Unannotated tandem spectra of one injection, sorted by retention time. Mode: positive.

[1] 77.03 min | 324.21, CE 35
212.06 (rel. 35); 268.15 (rel. 1000); 305.47 (rel. 11); 306.32 (rel. 10)

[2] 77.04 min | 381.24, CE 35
122.97 (rel. 12); 209.14 (rel. 13); 223.09 (rel. 11); 253.41 (rel. 13); 281.22 (rel. 22); 290.93 (rel. 22); 293.24 (rel. 23); 305.52 (rel. 12); 307.16 (rel. 18); 308.72 (rel. 33); 321.19 (rel. 44); 323.22 (rel. 39); 340.01 (rel. 22); 350.15 (rel. 12); 351.21 (rel. 13); 363.22 (rel. 1000); 364.26 (rel. 31); 371.63 (rel. 15)

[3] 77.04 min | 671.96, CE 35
357.80 (rel. 226); 382.43 (rel. 321); 453.16 (rel. 201); 469.36 (rel. 190); 483.25 (rel. 325); 523.23 (rel. 511); 541.37 (rel. 226); 543.67 (rel. 222); 556.15 (rel. 384); 563.63 (rel. 217); 569.13 (rel. 177); 582.06 (rel. 171); 596.98 (rel. 189); 630.23 (rel. 220); 653.34 (rel. 1000); 654.50 (rel. 817); 658.35 (rel. 187); 663.18 (rel. 321)

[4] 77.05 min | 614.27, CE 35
199.12 (rel. 169); 268.06 (rel. 174); 406.69 (rel. 245); 456.67 (rel. 226); 471.41 (rel. 151); 510.29 (rel. 243); 526.29 (rel. 286); 548.19 (rel. 161); 553.69 (rel. 259); 554.76 (rel. 314); 555.46 (rel. 1000); 556.31 (rel. 541); 567.97 (rel. 485); 576.77 (rel. 186); 578.71 (rel. 174); 595.77 (rel. 899); 596.60 (rel. 452); 597.48 (rel. 796)

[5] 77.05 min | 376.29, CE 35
140.77 (rel. 86); 169.08 (rel. 79); 192.39 (rel. 129); 271.22 (rel. 91); 313.19 (rel. 66); 322.23 (rel. 127); 327.53 (rel. 225); 330.29 (rel. 77); 332.11 (rel. 94); 334.89 (rel. 272); 341.36 (rel. 672); 345.21 (rel. 208); 345.98 (rel. 112); 348.33 (rel. 164); 353.07 (rel. 172); 358.23 (rel. 464); 359.12 (rel. 1000); 370.75 (rel. 181)

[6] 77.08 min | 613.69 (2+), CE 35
253.11 (rel. 492); 307.23 (rel. 632); 457.43 (rel. 438); 519.48 (rel. 308); 526.93 (rel. 482); 541.30 (rel. 562); 551.50 (rel. 465); 554.93 (rel. 427); 555.54 (rel. 1000); 568.07 (rel. 301); 569.32 (rel. 394); 572.38 (rel. 356); 578.22 (rel. 811); 586.32 (rel. 416); 595.47 (rel. 476); 596.45 (rel. 758); 597.40 (rel. 883); 748.62 (rel. 332)

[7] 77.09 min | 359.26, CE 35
120.86 (rel. 18); 134.89 (rel. 25); 136.98 (rel. 35); 161.07 (rel. 17); 196.93 (rel. 26); 199.95 (rel. 17); 229.02 (rel. 18); 247.38 (rel. 29); 251.18 (rel. 110); 265.14 (rel. 49); 271.12 (rel. 41); 277.89 (rel. 18); 301.09 (rel. 61); 313.29 (rel. 18); 323.20 (rel. 77); 331.18 (rel. 25); 341.20 (rel. 1000); 350.33 (rel. 29)

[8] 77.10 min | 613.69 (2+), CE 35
237.25 (rel. 716); 293.09 (rel. 268); 440.51 (rel. 393); 463.47 (rel. 271); 471.29 (rel. 322); 479.32 (rel. 449); 495.47 (rel. 382); 523.73 (rel. 849); 555.34 (rel. 939); 556.51 (rel. 646); 568.15 (rel. 1000); 572.44 (rel. 293); 579.61 (rel. 439); 595.49 (rel. 417); 596.43 (rel. 615); 605.21 (rel. 312); 613.33 (rel. 452); 617.57 (rel. 256)

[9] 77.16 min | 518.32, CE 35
184.07 (rel. 321); 334.40 (rel. 12); 459.29 (rel. 19); 500.48 (rel. 1000)

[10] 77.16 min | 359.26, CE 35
135.12 (rel. 28); 162.94 (rel. 19); 211.13 (rel. 33); 247.18 (rel. 26); 251.30 (rel. 80); 255.20 (rel. 41); 265.29 (rel. 45); 269.21 (rel. 28); 278.33 (rel. 66); 285.18 (rel. 38); 287.29 (rel. 36); 289.83 (rel. 20); 299.19 (rel. 34); 315.33 (rel. 36); 323.28 (rel. 97); 338.24 (rel. 22); 341.19 (rel. 1000); 350.28 (rel. 22)

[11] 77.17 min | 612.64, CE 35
279.09 (rel. 210); 296.25 (rel. 181); 304.26 (rel. 235); 381.09 (rel. 140); 400.11 (rel. 131); 415.33 (rel. 231); 421.47 (rel. 138); 433.26 (rel. 241); 454.33 (rel. 293); 483.18 (rel. 181); 499.35 (rel. 140); 524.52 (rel. 135); 567.91 (rel. 321); 571.05 (rel. 133); 576.66 (rel. 151); 581.17 (rel. 162); 594.42 (rel. 1000); 595.29 (rel. 517)

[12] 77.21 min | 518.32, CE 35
184.04 (rel. 414); 284.43 (rel. 15); 487.04 (rel. 12); 500.37 (rel. 1000)

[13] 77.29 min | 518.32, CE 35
183.95 (rel. 346); 500.42 (rel. 1000)

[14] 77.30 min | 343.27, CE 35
247.30 (rel. 14); 307.25 (rel. 37); 325.22 (rel. 1000)

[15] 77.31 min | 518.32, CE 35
183.93 (rel. 346); 184.88 (rel. 95); 240.22 (rel. 10); 280.99 (rel. 12); 329.46 (rel. 24); 333.11 (rel. 13); 344.26 (rel. 12); 349.52 (rel. 17); 371.16 (rel. 11); 461.17 (rel. 16); 462.48 (rel. 16); 475.25 (rel. 17); 500.61 (rel. 164); 501.46 (rel. 1000)

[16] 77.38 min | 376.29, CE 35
235.13 (rel. 126); 261.19 (rel. 89); 273.06 (rel. 85); 278.10 (rel. 103); 286.14 (rel. 367); 287.14 (rel. 73); 313.74 (rel. 70); 330.21 (rel. 127); 331.42 (rel. 76); 333.38 (rel. 75); 334.08 (rel. 132); 340.09 (rel. 122); 341.06 (rel. 477); 345.24 (rel. 137); 348.23 (rel. 75); 353.13 (rel. 141); 358.22 (rel. 492); 359.19 (rel. 1000)

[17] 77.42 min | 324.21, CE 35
212.02 (rel. 43); 268.13 (rel. 1000); 306.17 (rel. 11)

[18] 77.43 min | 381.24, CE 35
136.98 (rel. 16); 209.03 (rel. 14); 237.14 (rel. 17); 253.13 (rel. 11); 290.59 (rel. 16); 293.23 (rel. 27); 303.35 (rel. 17); 307.17 (rel. 14); 308.45 (rel. 17); 309.17 (rel. 13); 321.20 (rel. 50); 323.25 (rel. 31); 335.30 (rel. 24); 337.29 (rel. 12); 340.03 (rel. 15); 363.30 (rel. 1000); 364.33 (rel. 14); 371.95 (rel. 34)

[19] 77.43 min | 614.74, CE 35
224.95 (rel. 174); 292.19 (rel. 175); 321.18 (rel. 224); 349.22 (rel. 178); 363.22 (rel. 205); 426.54 (rel. 151); 473.61 (rel. 171); 483.42 (rel. 254); 513.23 (rel. 274); 541.39 (rel. 295); 555.20 (rel. 1000); 556.27 (rel. 386); 557.81 (rel. 342); 569.60 (rel. 168); 578.31 (rel. 227); 591.27 (rel. 322); 596.38 (rel. 944); 597.26 (rel. 798)

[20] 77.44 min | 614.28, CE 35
307.45 (rel. 312); 311.23 (rel. 175); 349.24 (rel. 188); 351.25 (rel. 228); 365.41 (rel. 305); 373.81 (rel. 276); 383.17 (rel. 209); 433.27 (rel. 245); 465.25 (rel. 172); 513.19 (rel. 290); 542.27 (rel. 456); 555.34 (rel. 820); 556.20 (rel. 674); 568.02 (rel. 256); 568.77 (rel. 314); 581.12 (rel. 192); 595.60 (rel. 1000); 596.42 (rel. 832)

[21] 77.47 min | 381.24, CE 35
194.99 (rel. 12); 209.08 (rel. 10); 251.23 (rel. 12); 261.29 (rel. 20); 267.43 (rel. 10); 277.10 (rel. 27); 279.39 (rel. 11); 281.09 (rel. 12); 290.58 (rel. 13); 293.16 (rel. 27); 321.23 (rel. 52); 323.15 (rel. 41); 335.28 (rel. 24); 339.97 (rel. 14); 345.17 (rel. 18); 363.24 (rel. 1000); 364.36 (rel. 39)

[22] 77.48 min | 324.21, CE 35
212.01 (rel. 21); 268.15 (rel. 1000); 306.31 (rel. 11)

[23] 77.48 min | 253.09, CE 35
146.00 (rel. 75); 150.92 (rel. 749); 152.00 (rel. 1000); 164.10 (rel. 71); 172.00 (rel. 90); 176.04 (rel. 128); 180.05 (rel. 67); 191.90 (rel. 75); 198.06 (rel. 143); 210.10 (rel. 100); 211.15 (rel. 78); 218.04 (rel. 221); 226.15 (rel. 263); 230.98 (rel. 70); 236.07 (rel. 817); 238.94 (rel. 258); 240.21 (rel. 83); 253.41 (rel. 163)

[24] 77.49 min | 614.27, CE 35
267.00 (rel. 186); 283.21 (rel. 235); 297.10 (rel. 193); 313.18 (rel. 332); 351.10 (rel. 183); 369.34 (rel. 233); 426.14 (rel. 215); 428.66 (rel. 204); 483.84 (rel. 174); 486.30 (rel. 306); 492.34 (rel. 213); 533.42 (rel. 250); 547.69 (rel. 224); 555.29 (rel. 1000); 556.25 (rel. 477); 581.87 (rel. 319); 596.39 (rel. 422); 597.28 (rel. 435)

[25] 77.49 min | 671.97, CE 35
333.30 (rel. 545); 337.14 (rel. 307); 360.12 (rel. 325); 361.22 (rel. 540); 441.11 (rel. 294); 461.56 (rel. 672); 470.47 (rel. 568); 498.35 (rel. 353); 505.23 (rel. 522); 537.81 (rel. 382); 567.07 (rel. 364); 613.29 (rel. 417); 621.47 (rel. 362); 627.34 (rel. 1000); 634.38 (rel. 376); 635.15 (rel. 511); 651.38 (rel. 324); 653.48 (rel. 962)

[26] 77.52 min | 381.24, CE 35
177.23 (rel. 13); 180.97 (rel. 14); 193.06 (rel. 12); 209.14 (rel. 22); 221.04 (rel. 11); 235.12 (rel. 12); 267.16 (rel. 20); 281.20 (rel. 11); 291.01 (rel. 20); 321.17 (rel. 26); 323.22 (rel. 37); 335.15 (rel. 22); 337.23 (rel. 11); 339.51 (rel. 22); 363.28 (rel. 1000); 364.30 (rel. 14); 372.10 (rel. 38); 372.91 (rel. 12)

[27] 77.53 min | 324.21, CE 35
212.10 (rel. 35); 268.15 (rel. 1000); 306.31 (rel. 16)

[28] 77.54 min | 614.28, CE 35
277.48 (rel. 92); 294.39 (rel. 82); 302.11 (rel. 85); 325.13 (rel. 93); 356.73 (rel. 78); 425.41 (rel. 117); 444.32 (rel. 86); 481.16 (rel. 117); 517.20 (rel. 193); 555.23 (rel. 1000); 556.25 (rel. 180); 561.59 (rel. 109); 569.30 (rel. 200); 572.54 (rel. 176); 582.63 (rel. 86); 595.94 (rel. 233); 596.59 (rel. 220); 597.20 (rel. 189)

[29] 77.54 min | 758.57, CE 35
281.35 (rel. 264); 317.43 (rel. 387); 395.23 (rel. 336); 411.34 (rel. 247); 416.29 (rel. 293); 430.07 (rel. 414); 439.31 (rel. 242); 510.08 (rel. 355); 569.36 (rel. 246); 572.80 (rel. 537); 577.35 (rel. 735); 609.50 (rel. 306); 614.07 (rel. 995); 698.37 (rel. 277); 712.22 (rel. 410); 714.60 (rel. 261); 740.44 (rel. 932); 750.20 (rel. 1000)

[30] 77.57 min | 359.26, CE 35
120.84 (rel. 20); 132.97 (rel. 34); 165.15 (rel. 19); 175.10 (rel. 19); 197.06 (rel. 22); 207.12 (rel. 19); 211.12 (rel. 31); 251.19 (rel. 129); 255.14 (rel. 31); 265.26 (rel. 68); 269.10 (rel. 32); 278.27 (rel. 54); 299.03 (rel. 22); 310.39 (rel. 24); 323.47 (rel. 89); 327.98 (rel. 25); 337.19 (rel. 21); 341.20 (rel. 1000)

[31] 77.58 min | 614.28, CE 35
201.13 (rel. 111); 301.09 (rel. 169); 351.38 (rel. 135); 357.25 (rel. 120); 467.09 (rel. 146); 517.10 (rel. 233); 525.81 (rel. 127); 542.31 (rel. 147); 553.56 (rel. 136); 555.24 (rel. 1000); 556.30 (rel. 320); 560.71 (rel. 116); 567.52 (rel. 125); 572.36 (rel. 137); 573.35 (rel. 124); 595.09 (rel. 149); 596.21 (rel. 240); 600.43 (rel. 138)

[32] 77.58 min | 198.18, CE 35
66.85 (rel. 163); 68.88 (rel. 408); 71.91 (rel. 138); 78.96 (rel. 148); 80.90 (rel. 420); 82.86 (rel. 1000); 92.91 (rel. 297); 94.87 (rel. 425); 96.80 (rel. 833); 99.96 (rel. 287); 106.93 (rel. 525); 110.93 (rel. 357); 114.00 (rel. 225); 121.01 (rel. 516); 125.01 (rel. 203); 128.00 (rel. 213); 163.14 (rel. 185); 180.05 (rel. 269)

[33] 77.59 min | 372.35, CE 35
283.26 (rel. 1000); 354.36 (rel. 30); 363.87 (rel. 12)

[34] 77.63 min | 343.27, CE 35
247.25 (rel. 12); 307.24 (rel. 37); 325.24 (rel. 1000)

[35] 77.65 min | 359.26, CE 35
123.24 (rel. 19); 182.96 (rel. 31); 197.11 (rel. 18); 205.32 (rel. 18); 247.22 (rel. 28); 251.22 (rel. 115); 253.30 (rel. 24); 254.99 (rel. 26); 265.28 (rel. 78); 271.14 (rel. 24); 278.78 (rel. 24); 285.15 (rel. 83); 317.92 (rel. 23); 323.24 (rel. 124); 341.21 (rel. 1000); 341.99 (rel. 49); 350.57 (rel. 21); 353.87 (rel. 27)

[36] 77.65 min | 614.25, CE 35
252.88 (rel. 238); 276.20 (rel. 472); 311.13 (rel. 236); 320.32 (rel. 318); 398.53 (rel. 323); 415.36 (rel. 669); 467.23 (rel. 236); 523.93 (rel. 415); 539.42 (rel. 493); 555.39 (rel. 1000); 556.32 (rel. 631); 556.94 (rel. 231); 564.36 (rel. 271); 568.22 (rel. 770); 570.17 (rel. 272); 575.45 (rel. 325); 596.23 (rel. 587); 596.97 (rel. 788)

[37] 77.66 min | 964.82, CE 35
368.35 (rel. 442); 400.18 (rel. 170); 498.13 (rel. 691); 559.46 (rel. 212); 562.22 (rel. 746); 686.28 (rel. 410); 688.57 (rel. 1000); 700.22 (rel. 831); 868.67 (rel. 370); 884.38 (rel. 844); 910.49 (rel. 530); 917.92 (rel. 299); 927.35 (rel. 717); 946.82 (rel. 386)

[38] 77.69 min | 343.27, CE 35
307.29 (rel. 31); 325.24 (rel. 1000)

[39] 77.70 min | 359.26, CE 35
122.96 (rel. 34); 210.91 (rel. 32); 227.13 (rel. 22); 247.26 (rel. 24); 251.20 (rel. 87); 265.29 (rel. 66); 268.67 (rel. 45); 269.36 (rel. 30); 271.09 (rel. 41); 273.20 (rel. 25); 295.32 (rel. 26); 313.23 (rel. 33); 315.20 (rel. 27); 323.23 (rel. 123); 340.72 (rel. 118); 341.34 (rel. 1000); 342.22 (rel. 21); 350.09 (rel. 31)

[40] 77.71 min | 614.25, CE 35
332.49 (rel. 155); 357.17 (rel. 129); 371.13 (rel. 110); 380.84 (rel. 116); 385.40 (rel. 190); 485.80 (rel. 194); 498.66 (rel. 235); 501.43 (rel. 163); 512.43 (rel. 129); 526.36 (rel. 110); 553.29 (rel. 186); 555.28 (rel. 1000); 556.35 (rel. 174); 567.57 (rel. 224); 570.00 (rel. 169); 578.11 (rel. 243); 594.26 (rel. 121); 596.15 (rel. 398)

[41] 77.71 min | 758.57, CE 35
409.37 (rel. 575); 410.05 (rel. 1000); 498.58 (rel. 743); 501.36 (rel. 433); 519.08 (rel. 765); 526.87 (rel. 513); 608.40 (rel. 339); 617.37 (rel. 767); 643.51 (rel. 330); 648.99 (rel. 349); 653.55 (rel. 936); 660.29 (rel. 582); 677.19 (rel. 319); 681.12 (rel. 372); 682.29 (rel. 548); 705.12 (rel. 496); 722.36 (rel. 724); 740.47 (rel. 916)

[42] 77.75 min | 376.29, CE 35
123.10 (rel. 115); 155.07 (rel. 109); 277.11 (rel. 132); 285.65 (rel. 180); 287.80 (rel. 292); 302.39 (rel. 174); 313.25 (rel. 218); 319.40 (rel. 130); 327.84 (rel. 137); 330.27 (rel. 189); 334.83 (rel. 114); 340.43 (rel. 333); 341.27 (rel. 690); 347.16 (rel. 164); 348.25 (rel. 184); 355.68 (rel. 121); 358.24 (rel. 469); 359.18 (rel. 1000)

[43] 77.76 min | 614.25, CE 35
193.18 (rel. 170); 287.19 (rel. 164); 317.19 (rel. 233); 323.37 (rel. 197); 328.49 (rel. 242); 335.21 (rel. 249); 354.13 (rel. 373); 357.57 (rel. 327); 423.62 (rel. 384); 424.73 (rel. 244); 482.37 (rel. 227); 555.31 (rel. 1000); 556.36 (rel. 469); 567.57 (rel. 420); 573.38 (rel. 176); 582.46 (rel. 240); 596.20 (rel. 845); 597.45 (rel. 450)

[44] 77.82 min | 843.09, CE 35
370.99 (rel. 674); 391.15 (rel. 583); 474.44 (rel. 334); 507.38 (rel. 233); 551.31 (rel. 349); 565.20 (rel. 428); 601.33 (rel. 311); 638.76 (rel. 727); 721.22 (rel. 404); 727.42 (rel. 404); 730.93 (rel. 242); 740.91 (rel. 350); 758.54 (rel. 242); 769.43 (rel. 572); 801.84 (rel. 331); 811.59 (rel. 420); 821.38 (rel. 706); 829.12 (rel. 1000)

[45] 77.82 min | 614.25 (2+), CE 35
287.04 (rel. 101); 295.47 (rel. 151); 307.34 (rel. 136); 336.12 (rel. 130); 351.18 (rel. 129); 386.47 (rel. 116); 432.18 (rel. 149); 528.83 (rel. 151); 542.22 (rel. 141); 554.76 (rel. 211); 555.39 (rel. 1000); 556.20 (rel. 548); 567.37 (rel. 160); 572.69 (rel. 313); 579.06 (rel. 106); 595.12 (rel. 166); 596.13 (rel. 457); 597.34 (rel. 255)

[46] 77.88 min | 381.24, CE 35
209.07 (rel. 16); 213.16 (rel. 13); 223.07 (rel. 13); 237.04 (rel. 15); 279.20 (rel. 14); 291.06 (rel. 12); 293.23 (rel. 14); 307.14 (rel. 15); 308.38 (rel. 16); 319.45 (rel. 22); 321.25 (rel. 24); 323.27 (rel. 26); 335.55 (rel. 19); 345.02 (rel. 15); 349.25 (rel. 14); 363.27 (rel. 1000); 364.33 (rel. 18); 372.24 (rel. 16)

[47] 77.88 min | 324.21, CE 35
212.02 (rel. 32); 268.14 (rel. 1000); 306.25 (rel. 17)

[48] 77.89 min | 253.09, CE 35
129.17 (rel. 109); 129.98 (rel. 156); 150.97 (rel. 912); 152.00 (rel. 1000); 153.05 (rel. 146); 176.17 (rel. 340); 194.07 (rel. 109); 198.07 (rel. 90); 208.05 (rel. 174); 210.07 (rel. 73); 212.32 (rel. 92); 213.14 (rel. 166); 217.48 (rel. 147); 218.30 (rel. 203); 226.20 (rel. 569); 236.05 (rel. 608); 239.10 (rel. 359); 253.23 (rel. 194)

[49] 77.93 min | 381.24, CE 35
183.19 (rel. 19); 207.95 (rel. 14); 209.11 (rel. 20); 267.07 (rel. 29); 290.85 (rel. 19); 293.31 (rel. 28); 295.21 (rel. 12); 303.87 (rel. 12); 307.20 (rel. 19); 323.30 (rel. 37); 335.28 (rel. 14); 340.07 (rel. 38); 345.32 (rel. 12); 353.39 (rel. 20); 363.22 (rel. 1000); 364.33 (rel. 50); 372.00 (rel. 61); 372.72 (rel. 16)

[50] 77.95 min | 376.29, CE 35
112.88 (rel. 117); 146.84 (rel. 98); 240.97 (rel. 132); 275.17 (rel. 170); 277.50 (rel. 132); 279.15 (rel. 167); 287.24 (rel. 123); 289.25 (rel. 169); 311.40 (rel. 119); 314.70 (rel. 141); 330.38 (rel. 118); 334.82 (rel. 298); 340.65 (rel. 245); 341.36 (rel. 233); 345.10 (rel. 176); 358.03 (rel. 213); 358.95 (rel. 1000); 359.57 (rel. 98)

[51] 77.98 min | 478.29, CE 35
337.35 (rel. 1000); 459.33 (rel. 14); 460.36 (rel. 48)

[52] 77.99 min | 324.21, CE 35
212.05 (rel. 26); 268.12 (rel. 1000); 306.32 (rel. 15)

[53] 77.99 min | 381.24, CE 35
237.04 (rel. 13); 251.12 (rel. 16); 255.79 (rel. 18); 283.37 (rel. 17); 287.12 (rel. 12); 288.81 (rel. 12); 293.23 (rel. 23); 308.62 (rel. 18); 321.25 (rel. 28); 323.15 (rel. 39); 335.21 (rel. 19); 337.02 (rel. 18); 339.80 (rel. 13); 345.19 (rel. 15); 363.24 (rel. 1000); 364.31 (rel. 32); 371.71 (rel. 19); 372.43 (rel. 16)

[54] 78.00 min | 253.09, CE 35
129.84 (rel. 197); 150.34 (rel. 125); 151.09 (rel. 1000); 152.06 (rel. 925); 161.99 (rel. 101); 176.06 (rel. 255); 196.11 (rel. 112); 198.16 (rel. 246); 206.03 (rel. 325); 209.19 (rel. 147); 212.00 (rel. 138); 212.92 (rel. 112); 226.07 (rel. 454); 235.54 (rel. 198); 236.14 (rel. 746); 239.04 (rel. 467); 245.15 (rel. 199); 253.12 (rel. 202)

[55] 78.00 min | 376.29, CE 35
113.09 (rel. 130); 167.22 (rel. 133); 179.00 (rel. 83); 263.26 (rel. 161); 288.19 (rel. 186); 298.97 (rel. 129); 313.30 (rel. 266); 315.67 (rel. 142); 318.16 (rel. 187); 327.04 (rel. 271); 330.71 (rel. 85); 335.14 (rel. 98); 341.25 (rel. 503); 355.24 (rel. 289); 358.15 (rel. 1000); 359.22 (rel. 870); 367.88 (rel. 592); 376.39 (rel. 83)

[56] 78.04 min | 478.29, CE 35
337.30 (rel. 1000); 460.13 (rel. 48)

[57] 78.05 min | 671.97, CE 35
295.22 (rel. 573); 323.25 (rel. 390); 365.47 (rel. 414); 449.06 (rel. 389); 494.89 (rel. 840); 499.37 (rel. 770); 507.74 (rel. 329); 534.22 (rel. 389); 567.68 (rel. 346); 596.34 (rel. 373); 599.19 (rel. 339); 623.01 (rel. 658); 626.94 (rel. 453); 635.59 (rel. 536); 653.47 (rel. 1000); 654.37 (rel. 515); 655.53 (rel. 517); 671.71 (rel. 528)

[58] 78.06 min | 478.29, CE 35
307.63 (rel. 16); 337.25 (rel. 194); 338.32 (rel. 1000); 349.34 (rel. 11); 373.11 (rel. 11); 419.45 (rel. 16); 421.18 (rel. 13); 443.36 (rel. 13); 461.28 (rel. 93)

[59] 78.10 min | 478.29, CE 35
337.28 (rel. 1000); 460.16 (rel. 46)

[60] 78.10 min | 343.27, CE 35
307.32 (rel. 29); 325.22 (rel. 1000)

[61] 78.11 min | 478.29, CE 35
337.40 (rel. 215); 338.38 (rel. 1000); 369.55 (rel. 12); 391.42 (rel. 15); 420.99 (rel. 14); 443.34 (rel. 11); 461.25 (rel. 74)

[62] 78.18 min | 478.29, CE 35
337.31 (rel. 374); 338.35 (rel. 1000); 460.31 (rel. 21); 461.26 (rel. 61)

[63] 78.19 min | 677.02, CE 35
285.12 (rel. 362); 299.60 (rel. 363); 390.31 (rel. 354); 393.28 (rel. 622); 401.27 (rel. 606); 445.39 (rel. 384); 473.29 (rel. 530); 491.14 (rel. 429); 515.27 (rel. 391); 540.17 (rel. 333); 589.43 (rel. 549); 619.17 (rel. 1000); 630.48 (rel. 787); 631.20 (rel. 419); 639.70 (rel. 466); 658.43 (rel. 687); 659.18 (rel. 420); 660.03 (rel. 399)

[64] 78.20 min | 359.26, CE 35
149.21 (rel. 19); 189.16 (rel. 17); 211.26 (rel. 24); 214.02 (rel. 21); 228.87 (rel. 17); 247.23 (rel. 42); 251.29 (rel. 68); 255.10 (rel. 30); 265.18 (rel. 81); 271.29 (rel. 47); 281.43 (rel. 19); 285.17 (rel. 51); 314.21 (rel. 17); 315.28 (rel. 36); 318.19 (rel. 17); 323.25 (rel. 74); 341.23 (rel. 1000); 342.11 (rel. 23)

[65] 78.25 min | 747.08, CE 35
311.30 (rel. 258); 357.30 (rel. 305); 361.27 (rel. 306); 367.01 (rel. 356); 372.35 (rel. 504); 423.08 (rel. 232); 499.45 (rel. 321); 515.97 (rel. 227); 556.83 (rel. 637); 610.63 (rel. 248); 617.27 (rel. 297); 631.25 (rel. 233); 678.55 (rel. 332); 711.26 (rel. 332); 714.28 (rel. 354); 728.58 (rel. 1000); 729.50 (rel. 883); 730.58 (rel. 433)

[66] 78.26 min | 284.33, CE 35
84.80 (rel. 71); 121.76 (rel. 50); 193.14 (rel. 51); 215.14 (rel. 46); 223.03 (rel. 80); 228.10 (rel. 95); 237.95 (rel. 47); 241.18 (rel. 80); 242.87 (rel. 54); 248.20 (rel. 72); 253.01 (rel. 67); 254.19 (rel. 58); 256.12 (rel. 38); 266.05 (rel. 469); 267.16 (rel. 214); 268.12 (rel. 58); 274.85 (rel. 90); 284.35 (rel. 1000)

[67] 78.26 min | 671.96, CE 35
347.39 (rel. 603); 367.37 (rel. 896); 379.62 (rel. 532); 413.40 (rel. 835); 537.48 (rel. 757); 540.72 (rel. 735); 552.03 (rel. 623); 569.12 (rel. 673); 580.35 (rel. 555); 597.18 (rel. 688); 622.06 (rel. 622); 625.55 (rel. 530); 628.39 (rel. 736); 634.95 (rel. 591); 642.18 (rel. 1000); 648.79 (rel. 712); 653.51 (rel. 947); 654.67 (rel. 537)

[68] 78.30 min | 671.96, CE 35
237.15 (rel. 232); 256.18 (rel. 344); 302.86 (rel. 263); 373.20 (rel. 218); 399.55 (rel. 280); 407.42 (rel. 245); 425.37 (rel. 252); 441.35 (rel. 346); 449.45 (rel. 206); 467.23 (rel. 229); 525.37 (rel. 295); 583.25 (rel. 396); 592.29 (rel. 268); 612.54 (rel. 217); 625.94 (rel. 244); 640.85 (rel. 249); 653.65 (rel. 1000); 657.13 (rel. 211)

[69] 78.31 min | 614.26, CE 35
278.11 (rel. 291); 310.02 (rel. 333); 338.37 (rel. 248); 342.21 (rel. 349); 424.85 (rel. 334); 455.16 (rel. 360); 461.02 (rel. 270); 479.99 (rel. 642); 555.43 (rel. 757); 563.20 (rel. 584); 568.70 (rel. 301); 571.30 (rel. 241); 573.21 (rel. 264); 578.94 (rel. 247); 595.45 (rel. 831); 596.46 (rel. 1000); 597.23 (rel. 266); 605.11 (rel. 464)

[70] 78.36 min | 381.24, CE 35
177.13 (rel. 10); 209.08 (rel. 11); 249.42 (rel. 11); 264.97 (rel. 18); 293.31 (rel. 16); 307.45 (rel. 12); 320.39 (rel. 16); 321.16 (rel. 12); 323.26 (rel. 26); 335.26 (rel. 23); 345.27 (rel. 11); 354.35 (rel. 10); 363.26 (rel. 1000); 364.24 (rel. 18); 372.11 (rel. 27)

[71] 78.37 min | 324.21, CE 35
212.08 (rel. 35); 268.17 (rel. 1000); 306.23 (rel. 15)

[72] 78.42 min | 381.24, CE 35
193.14 (rel. 17); 209.12 (rel. 26); 227.95 (rel. 11); 235.36 (rel. 12); 239.06 (rel. 11); 267.32 (rel. 11); 277.30 (rel. 11); 279.11 (rel. 15); 281.02 (rel. 11); 293.18 (rel. 34); 307.08 (rel. 18); 321.32 (rel. 17); 323.32 (rel. 16); 336.84 (rel. 12); 339.60 (rel. 16); 363.25 (rel. 1000); 364.39 (rel. 18)

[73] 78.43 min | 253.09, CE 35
92.98 (rel. 94); 150.98 (rel. 921); 152.01 (rel. 1000); 165.11 (rel. 114); 171.87 (rel. 92); 176.09 (rel. 289); 180.04 (rel. 107); 190.19 (rel. 81); 194.24 (rel. 178); 206.01 (rel. 96); 208.19 (rel. 92); 217.28 (rel. 78); 218.13 (rel. 202); 225.42 (rel. 187); 226.13 (rel. 291); 236.16 (rel. 678); 239.19 (rel. 332); 253.09 (rel. 113)

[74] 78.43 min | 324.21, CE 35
212.09 (rel. 30); 268.23 (rel. 1000)

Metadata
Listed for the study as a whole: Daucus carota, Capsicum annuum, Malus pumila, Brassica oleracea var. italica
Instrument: LTQ-FT (Thermo Fisher Scientific)
Run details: tissue: flesh of fruit; organism: Vitis sp.; isolate: KDRI2022_SE62_KP007
Title: LC-MS analysis of 15 vegetables and fruits
